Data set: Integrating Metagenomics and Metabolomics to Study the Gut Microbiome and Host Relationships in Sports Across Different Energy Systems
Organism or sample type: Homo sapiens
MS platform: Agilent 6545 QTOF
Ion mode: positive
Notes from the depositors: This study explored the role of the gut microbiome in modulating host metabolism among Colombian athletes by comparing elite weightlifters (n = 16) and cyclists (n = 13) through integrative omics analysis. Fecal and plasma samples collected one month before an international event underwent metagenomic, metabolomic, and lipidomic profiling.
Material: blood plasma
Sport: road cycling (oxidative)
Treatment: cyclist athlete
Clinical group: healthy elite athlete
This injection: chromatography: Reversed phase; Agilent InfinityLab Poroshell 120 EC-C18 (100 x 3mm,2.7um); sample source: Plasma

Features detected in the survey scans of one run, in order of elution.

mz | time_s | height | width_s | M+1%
433.368 | 857 | 1.6e3 | 21 | -
420.318 | 857 | 1.4e3 | 11 | -
158.154 | 857 | 1.3e3 | 14 | -
599.465 | 857 | 1.3e3 | 10 | -
848.639 | 857 | 1.2e3 | 8 | -
121.040 | 857 | 1.2e3 | 9 | -
387.311 | 858 | 6.7e3 | 5 | -
403.358 | 858 | 4.5e3 | 10 | 40
479.373 | 858 | 2.7e3 | 4 | -
774.605 | 858 | 2.5e3 | 11 | -
84.946 | 858 | 2.3e3 | 107 | -
703.624 | 858 | 1.6e3 | 9 | -
863.509 | 858 | 1.5e3 | 18 | -
121.072 | 858 | 1.4e3 | 6 | -
537.415 | 858 | 1.4e3 | 13 | -
526.432 | 859 | 6.8e3 | 9 | 46
326.306 | 859 | 3.7e3 | 4 | -
313.274 | 859 | 3.2e3 | 6 | -
327.201 | 859 | 1.9e3 | 6 | -
922.465 | 859 | 1.6e3 | 18 | -
349.296 | 859 | 1.5e3 | 27 | -
755.575 | 860 | 1.6e3 | 24 | -
575.467 | 860 | 1.5e3 | 21 | -
597.510 | 860 | 1.5e3 | 14 | -
448.350 | 860 | 1.3e3 | 9 | -
746.645 | 860 | 1.2e3 | 6 | -
450.320 | 861 | 4.6e3 | 5 | -
428.337 | 861 | 4.4e3 | 5 | -
283.175 | 861 | 2.0e3 | 9 | -
118.967 | 861 | 1.9e3 | 94 | -
486.344 | 861 | 1.7e3 | 20 | -
916.517 | 861 | 1.4e3 | 16 | -
770.511 | 861 | 1.4e3 | 19 | -
482.406 | 862 | 6.0e3 | 9 | 37
562.423 | 862 | 3.6e3 | 6 | -
555.366 | 862 | 2.5e3 | 5 | -
475.339 | 862 | 2.5e3 | 14 | -
435.347 | 862 | 2.2e3 | 16 | -
579.499 | 862 | 2.1e3 | 23 | -
864.496 | 862 | 1.8e3 | 26 | -
813.551 | 862 | 1.5e3 | 13 | -
461.325 | 863 | 3.1e3 | 5 | -
728.586 | 863 | 2.4e3 | 27 | -
587.513 | 863 | 2.3e3 | 19 | -
835.662 | 863 | 1.8e3 | 21 | -
617.475 | 863 | 1.6e3 | 34 | -
585.375 | 863 | 1.3e3 | 11 | -
904.479 | 864 | 5.6e3 | 56 | -
337.202 | 864 | 4.7e3 | 5 | -
438.380 | 864 | 4.2e3 | 8 | -
147.081 | 864 | 2.9e3 | 6 | -
587.426 | 864 | 2.1e3 | 10 | -
377.326 | 864 | 1.6e3 | 15 | -
239.149 | 864 | 1.5e3 | 13 | -
611.364 | 864 | 1.4e3 | 35 | -
325.181 | 864 | 1.3e3 | 22 | -
568.428 | 865 | 2.8e3 | 20 | 56
755.572 | 865 | 2.7e3 | 15 | -
195.122 | 865 | 2.3e3 | 14 | -
346.010 | 865 | 1.5e3 | 20 | -
924.484 | 865 | 1.3e3 | 31 | -
804.660 | 865 | 1.3e3 | 13 | -
459.304 | 865 | 1.2e3 | 16 | -
235.207 | 865 | 1.2e3 | 15 | -
467.374 | 866 | 8.4e3 | 6 | -
547.521 | 866 | 6.3e3 | 16 | 33
449.363 | 866 | 5.4e3 | 7 | -
431.353 | 866 | 3.9e3 | 16 | -
283.263 | 866 | 1.9e3 | 33 | -
381.207 | 866 | 1.6e3 | 4 | -
725.530 | 866 | 1.5e3 | 11 | -
431.392 | 866 | 1.4e3 | 15 | -
121.029 | 867 | 4.1e3 | 11 | -
296.129 | 867 | 3.7e3 | 4 | -
513.356 | 867 | 3.5e3 | 5 | -
121.040 | 867 | 2.1e3 | 18 | -
437.192 | 867 | 1.4e3 | 7 | -
85.942 | 868 | 4.8e3 | 59 | -
355.071 | 868 | 4.5e3 | 4 | -
719.576 | 868 | 2.1e3 | 32 | -
798.653 | 868 | 1.6e3 | 9 | -
114.092 | 868 | 1.3e3 | 10 | -
561.412 | 868 | 1.3e3 | 11 | -
395.223 | 869 | 4.3e3 | 5 | -
764.600 | 869 | 1.3e3 | 8 | -
716.517 | 870 | 7.4e3 | 8 | 38
57.935 | 870 | 3.9e3 | 65 | -
716.560 | 870 | 1.9e3 | 28 | -
816.649 | 870 | 1.6e3 | 10 | -
773.651 | 870 | 1.5e3 | 20 | -
914.526 | 870 | 1.3e3 | 12 | -
536.403 | 870 | 1.3e3 | 7 | -
281.248 | 871 | 6.5e3 | 6 | -
338.377 | 871 | 3.1e3 | 71 | -
153.128 | 871 | 2.9e3 | 4 | -
890.528 | 871 | 1.7e3 | 14 | -
854.463 | 871 | 1.5e3 | 31 | -
911.523 | 871 | 1.4e3 | 25 | -
543.431 | 871 | 1.4e3 | 15 | -
340.350 | 871 | 1.3e3 | 12 | -
533.383 | 872 | 5.0e3 | 5 | 32
511.398 | 872 | 2.9e3 | 3 | -
471.309 | 872 | 2.3e3 | 5 | -
413.306 | 872 | 2.1e3 | 6 | -
533.457 | 872 | 2.0e3 | 25 | -
337.331 | 872 | 2.0e3 | 10 | -
423.347 | 872 | 1.8e3 | 4 | -
763.558 | 872 | 1.7e3 | 8 | -
745.555 | 872 | 1.7e3 | 7 | -
163.075 | 872 | 1.5e3 | 10 | -
568.478 | 872 | 1.4e3 | 20 | -
932.508 | 873 | 4.6e3 | 82 | -
565.411 | 873 | 2.8e3 | 12 | 59
684.563 | 873 | 2.6e3 | 23 | -
453.359 | 873 | 2.3e3 | 14 | -
493.351 | 873 | 2.1e3 | 6 | -
376.318 | 873 | 1.5e3 | 6 | -
836.669 | 873 | 1.5e3 | 17 | -
445.367 | 874 | 1.6e3 | 5 | -
417.337 | 874 | 1.5e3 | 11 | -
471.368 | 874 | 1.4e3 | 5 | -
800.547 | 874 | 1.2e3 | 5 | -
552.403 | 875 | 5.1e3 | 6 | 49
507.273 | 875 | 4.2e3 | 5 | -
543.398 | 875 | 3.0e3 | 13 | 64
747.572 | 875 | 1.9e3 | 41 | -
132.103 | 875 | 1.8e3 | 7 | -
551.468 | 875 | 1.6e3 | 14 | -
507.367 | 876 | 6.0e3 | 7 | 39
678.553 | 876 | 3.8e3 | 34 | -
728.559 | 876 | 1.6e3 | 16 | -
433.368 | 876 | 1.6e3 | 14 | -
338.395 | 876 | 1.3e3 | 5 | -
887.516 | 876 | 1.2e3 | 14 | -
390.314 | 877 | 3.0e3 | 10 | -
374.303 | 877 | 2.1e3 | 6 | -
521.420 | 877 | 1.9e3 | 10 | -
412.296 | 877 | 1.9e3 | 9 | -
890.501 | 877 | 1.6e3 | 16 | -
789.677 | 877 | 1.4e3 | 8 | -
633.472 | 877 | 1.3e3 | 7 | -
101.060 | 877 | 1.2e3 | 16 | -
521.385 | 878 | 2.7e3 | 11 | -
435.348 | 878 | 2.1e3 | 15 | -
785.722 | 878 | 1.8e3 | 15 | -
889.527 | 878 | 1.8e3 | 41 | -
122.054 | 878 | 1.7e3 | 26 | -
536.403 | 878 | 1.4e3 | 7 | -
865.507 | 878 | 1.2e3 | 6 | -
631.482 | 878 | 1.2e3 | 21 | -
519.406 | 879 | 5.4e3 | 6 | 37
559.399 | 879 | 5.2e3 | 5 | 51
537.415 | 879 | 5.2e3 | 5 | 41
493.389 | 879 | 3.9e3 | 6 | 33
515.372 | 879 | 3.4e3 | 7 | 40
475.379 | 879 | 2.9e3 | 9 | -
912.525 | 879 | 2.5e3 | 31 | -
457.368 | 879 | 2.1e3 | 4 | -
575.466 | 879 | 1.8e3 | 17 | -
776.555 | 879 | 1.7e3 | 7 | -
135.044 | 880 | 5.5e3 | 12 | -
161.097 | 880 | 3.8e3 | 6 | -
520.437 | 880 | 1.3e3 | 10 | -
520.335 | 880 | 1.3e3 | 6 | -
531.366 | 881 | 6.4e3 | 4 | -
491.373 | 881 | 6.2e3 | 15 | -
788.349 | 881 | 2.0e3 | 17 | -
236.238 | 881 | 1.9e3 | 30 | -
725.532 | 881 | 1.8e3 | 11 | -
799.453 | 881 | 1.5e3 | 12 | -
797.453 | 882 | 4.2e3 | 33 | -
177.113 | 882 | 2.1e3 | 24 | -
949.482 | 882 | 1.7e3 | 7 | -
779.604 | 882 | 1.3e3 | 9 | -
329.249 | 883 | 5.1e3 | 4 | -
798.613 | 883 | 3.6e3 | 10 | -
713.500 | 883 | 2.6e3 | 32 | -
431.351 | 883 | 2.4e3 | 5 | -
860.615 | 883 | 1.9e3 | 5 | -
934.516 | 883 | 1.8e3 | 57 | -
584.480 | 883 | 1.7e3 | 7 | -
479.373 | 883 | 1.6e3 | 5 | -
820.584 | 884 | 5.1e3 | 8 | -
754.573 | 884 | 3.8e3 | 44 | -
477.359 | 884 | 2.1e3 | 19 | -
852.554 | 884 | 2.0e3 | 53 | -
789.561 | 884 | 2.0e3 | 24 | -
748.612 | 884 | 1.8e3 | 13 | -
726.565 | 884 | 1.7e3 | 8 | -
815.574 | 884 | 1.6e3 | 26 | -
824.653 | 884 | 1.4e3 | 9 | -
339.273 | 884 | 1.4e3 | 6 | -
641.540 | 884 | 1.4e3 | 7 | -
777.471 | 884 | 1.3e3 | 16 | -
776.522 | 884 | 1.3e3 | 6 | -
510.452 | 885 | 3.7e3 | 4 | -
807.629 | 885 | 3.6e3 | 17 | -
746.569 | 885 | 3.5e3 | 9 | -
764.596 | 885 | 2.4e3 | 8 | -
798.455 | 885 | 2.4e3 | 35 | -
800.672 | 885 | 1.7e3 | 26 | -
477.394 | 885 | 1.5e3 | 27 | -
81.070 | 885 | 1.3e3 | 9 | -
788.665 | 886 | 4.5e3 | 15 | -
184.088 | 886 | 2.4e3 | 37 | -
335.294 | 886 | 2.3e3 | 15 | -
445.367 | 886 | 2.2e3 | 35 | -
824.612 | 886 | 1.9e3 | 10 | -
485.356 | 886 | 1.6e3 | 10 | -
141.114 | 886 | 1.4e3 | 25 | -
849.642 | 886 | 1.3e3 | 12 | -
223.169 | 886 | 1.3e3 | 5 | -
748.529 | 886 | 1.2e3 | 14 | -
731.544 | 886 | 1.2e3 | 10 | -
503.410 | 887 | 3.9e3 | 5 | 48
799.635 | 887 | 2.0e3 | 24 | -
349.295 | 887 | 1.9e3 | 9 | -
714.504 | 887 | 1.3e3 | 8 | -
765.562 | 888 | 4.3e3 | 59 | -
378.299 | 888 | 3.6e3 | 16 | -
640.536 | 888 | 3.3e3 | 16 | -
730.591 | 888 | 2.6e3 | 68 | -
137.133 | 888 | 2.2e3 | 6 | -
340.394 | 888 | 1.4e3 | 15 | -
285.335 | 888 | 1.4e3 | 7 | -
465.218 | 889 | 6.7e3 | 4 | -
239.237 | 889 | 6.6e3 | 4 | -
71.086 | 889 | 2.7e3 | 8 | -
150.026 | 889 | 2.4e3 | 31 | -
821.588 | 889 | 2.0e3 | 51 | -
678.508 | 889 | 2.0e3 | 21 | -
848.634 | 889 | 1.9e3 | 8 | -
778.574 | 889 | 1.8e3 | 25 | -
615.456 | 889 | 1.3e3 | 7 | -
502.398 | 889 | 1.3e3 | 11 | -
230.249 | 889 | 1.3e3 | 7 | -
425.364 | 891 | 1.6e3 | 25 | -
281.248 | 892 | 6.5e3 | 7 | -
798.600 | 892 | 4.7e3 | 39 | -
499.377 | 892 | 3.9e3 | 5 | -
59.931 | 892 | 2.2e3 | 60 | -
539.372 | 892 | 2.1e3 | 10 | -
816.642 | 892 | 1.9e3 | 9 | 74
896.453 | 892 | 1.5e3 | 40 | -
872.551 | 892 | 1.4e3 | 15 | -
499.401 | 892 | 1.3e3 | 9 | -
250.086 | 893 | 6.2e3 | 4 | -
414.431 | 893 | 3.9e3 | 4 | -
232.076 | 893 | 2.6e3 | 6 | -
135.117 | 893 | 2.6e3 | 33 | -
263.237 | 893 | 2.5e3 | 19 | -
704.522 | 893 | 2.1e3 | 35 | -
813.552 | 893 | 1.7e3 | 14 | -
163.075 | 893 | 1.5e3 | 25 | -
114.091 | 893 | 1.5e3 | 24 | -
601.477 | 893 | 1.2e3 | 14 | -
804.601 | 894 | 6.0e3 | 8 | 59
574.386 | 894 | 4.6e3 | 7 | 55
429.374 | 894 | 3.5e3 | 35 | -
930.492 | 894 | 3.4e3 | 95 | -
536.467 | 894 | 3.3e3 | 5 | -
119.086 | 894 | 3.2e3 | 21 | -
105.070 | 894 | 2.4e3 | 49 | -
249.184 | 894 | 2.2e3 | 4 | -
399.253 | 894 | 2.0e3 | 14 | -
133.101 | 894 | 1.9e3 | 7 | -
161.132 | 894 | 1.7e3 | 4 | -
890.499 | 894 | 1.6e3 | 12 | -
147.117 | 894 | 1.4e3 | 7 | -
596.513 | 895 | 3.1e3 | 6 | -
788.557 | 895 | 2.9e3 | 15 | -
465.357 | 895 | 1.9e3 | 6 | -
892.516 | 895 | 1.7e3 | 47 | -
383.204 | 895 | 1.6e3 | 25 | -
772.668 | 895 | 1.4e3 | 5 | -
890.531 | 895 | 1.4e3 | 13 | -
467.374 | 896 | 4.7e3 | 8 | -
473.362 | 896 | 3.9e3 | 9 | -
816.629 | 896 | 2.3e3 | 8 | -
753.564 | 896 | 2.2e3 | 47 | -
431.353 | 896 | 1.5e3 | 6 | -
866.502 | 896 | 1.5e3 | 11 | -
489.356 | 897 | 4.9e3 | 7 | 30
706.539 | 897 | 3.3e3 | 106 | -
354.338 | 897 | 3.1e3 | 10 | -
781.620 | 897 | 3.1e3 | 32 | -
764.595 | 897 | 2.9e3 | 13 | -
775.570 | 897 | 2.7e3 | 25 | -
850.562 | 897 | 2.3e3 | 45 | -
726.548 | 897 | 2.0e3 | 13 | -
468.387 | 897 | 2.0e3 | 39 | -
913.529 | 897 | 1.5e3 | 51 | -
946.471 | 897 | 1.5e3 | 23 | -
596.511 | 898 | 3.3e3 | 16 | -
407.336 | 898 | 2.4e3 | 25 | -
77.039 | 898 | 1.8e3 | 23 | -
563.419 | 898 | 1.7e3 | 4 | -
890.519 | 898 | 1.7e3 | 5 | -
922.468 | 898 | 1.6e3 | 32 | -
755.600 | 898 | 1.5e3 | 8 | -
478.330 | 899 | 4.1e3 | 155 | -
910.511 | 899 | 2.0e3 | 15 | -
560.402 | 899 | 1.9e3 | 16 | -
102.955 | 899 | 1.8e3 | 55 | -
887.508 | 899 | 1.6e3 | 9 | -
818.650 | 899 | 1.5e3 | 10 | -
410.348 | 899 | 1.4e3 | 9 | -
705.526 | 899 | 1.2e3 | 8 | -
716.554 | 900 | 5.8e3 | 13 | 68
933.511 | 900 | 3.3e3 | 59 | -
920.455 | 900 | 2.5e3 | 54 | -
829.612 | 900 | 2.2e3 | 15 | -
863.510 | 900 | 2.1e3 | 18 | -
822.597 | 900 | 1.9e3 | 10 | 69
762.713 | 900 | 1.4e3 | 5 | -
700.531 | 900 | 1.3e3 | 7 | -
270.280 | 901 | 3.0e3 | 8 | -
931.497 | 901 | 2.2e3 | 77 | -
590.450 | 901 | 1.5e3 | 12 | -
435.347 | 901 | 1.5e3 | 10 | -
944.457 | 901 | 1.4e3 | 4 | -
645.498 | 902 | 5.0e3 | 7 | 40
502.396 | 902 | 2.1e3 | 6 | -
858.494 | 902 | 1.4e3 | 50 | -
830.671 | 902 | 1.3e3 | 9 | -
672.527 | 903 | 7.3e3 | 10 | 38
501.394 | 903 | 3.9e3 | 8 | -
531.367 | 903 | 3.1e3 | 7 | -
755.583 | 903 | 2.3e3 | 7 | -
149.059 | 903 | 1.9e3 | 34 | -
914.527 | 903 | 1.3e3 | 25 | -
520.335 | 903 | 1.3e3 | 7 | -
408.333 | 904 | 7.8e3 | 4 | -
597.511 | 904 | 3.3e3 | 19 | 55
363.311 | 904 | 3.2e3 | 7 | -
492.376 | 904 | 2.3e3 | 31 | -
223.170 | 904 | 1.8e3 | 10 | -
748.533 | 904 | 1.5e3 | 16 | -
417.338 | 904 | 1.4e3 | 5 | -
71.086 | 905 | 8.2e3 | 5 | -
83.086 | 905 | 7.9e3 | 5 | -
137.133 | 905 | 7.9e3 | 4 | -
57.070 | 905 | 7.5e3 | 5 | -
489.356 | 905 | 7.0e3 | 8 | 36
97.101 | 905 | 6.5e3 | 5 | -
221.227 | 905 | 6.0e3 | 5 | -
81.070 | 905 | 5.2e3 | 6 | -
487.340 | 905 | 5.0e3 | 6 | -
541.387 | 905 | 4.6e3 | 7 | 36
111.117 | 905 | 4.3e3 | 6 | -
441.299 | 905 | 4.2e3 | 11 | -
517.389 | 905 | 3.6e3 | 20 | -
463.340 | 905 | 3.6e3 | 14 | -
85.101 | 905 | 3.6e3 | 5 | -
475.340 | 905 | 3.6e3 | 4 | -
690.536 | 905 | 3.5e3 | 4 | -
125.133 | 905 | 3.3e3 | 5 | -
507.272 | 905 | 3.0e3 | 7 | -
151.149 | 905 | 2.7e3 | 6 | -
557.382 | 905 | 2.4e3 | 61 | -
177.112 | 905 | 2.2e3 | 13 | -
531.275 | 905 | 2.1e3 | 4 | -
399.251 | 905 | 2.1e3 | 106 | -
465.358 | 905 | 2.0e3 | 14 | -
477.394 | 905 | 2.0e3 | 5 | -
751.548 | 905 | 1.9e3 | 13 | -
479.333 | 905 | 1.5e3 | 10 | -
664.459 | 905 | 1.5e3 | 31 | -
628.500 | 906 | 7.4e3 | 11 | 43
406.331 | 906 | 5.8e3 | 8 | -
519.405 | 906 | 5.7e3 | 11 | 41
507.367 | 906 | 5.6e3 | 5 | -
533.382 | 906 | 4.9e3 | 5 | -
69.070 | 906 | 4.2e3 | 6 | -
515.371 | 906 | 3.7e3 | 8 | -
578.420 | 906 | 3.4e3 | 9 | 57
579.499 | 906 | 3.2e3 | 30 | -
477.355 | 906 | 2.5e3 | 4 | -
404.316 | 906 | 2.1e3 | 4 | -
593.477 | 906 | 1.9e3 | 11 | -
485.358 | 906 | 1.9e3 | 5 | -
503.336 | 906 | 1.5e3 | 4 | -
601.478 | 906 | 1.4e3 | 6 | -
354.337 | 907 | 5.2e3 | 10 | -
337.311 | 907 | 3.1e3 | 7 | -
543.403 | 907 | 2.7e3 | 6 | -
573.449 | 907 | 2.1e3 | 10 | -
591.460 | 907 | 2.0e3 | 37 | -
628.376 | 907 | 2.0e3 | 89 | -
419.352 | 907 | 1.9e3 | 33 | -
403.358 | 907 | 1.9e3 | 16 | -
133.101 | 907 | 1.8e3 | 22 | -
578.486 | 907 | 1.7e3 | 38 | -
449.363 | 908 | 6.0e3 | 8 | 30
263.237 | 908 | 5.9e3 | 6 | -
773.622 | 908 | 4.1e3 | 58 | -
552.484 | 908 | 3.9e3 | 16 | -
720.589 | 908 | 3.2e3 | 156 | -
599.464 | 908 | 2.8e3 | 16 | -
431.353 | 908 | 2.6e3 | 9 | -
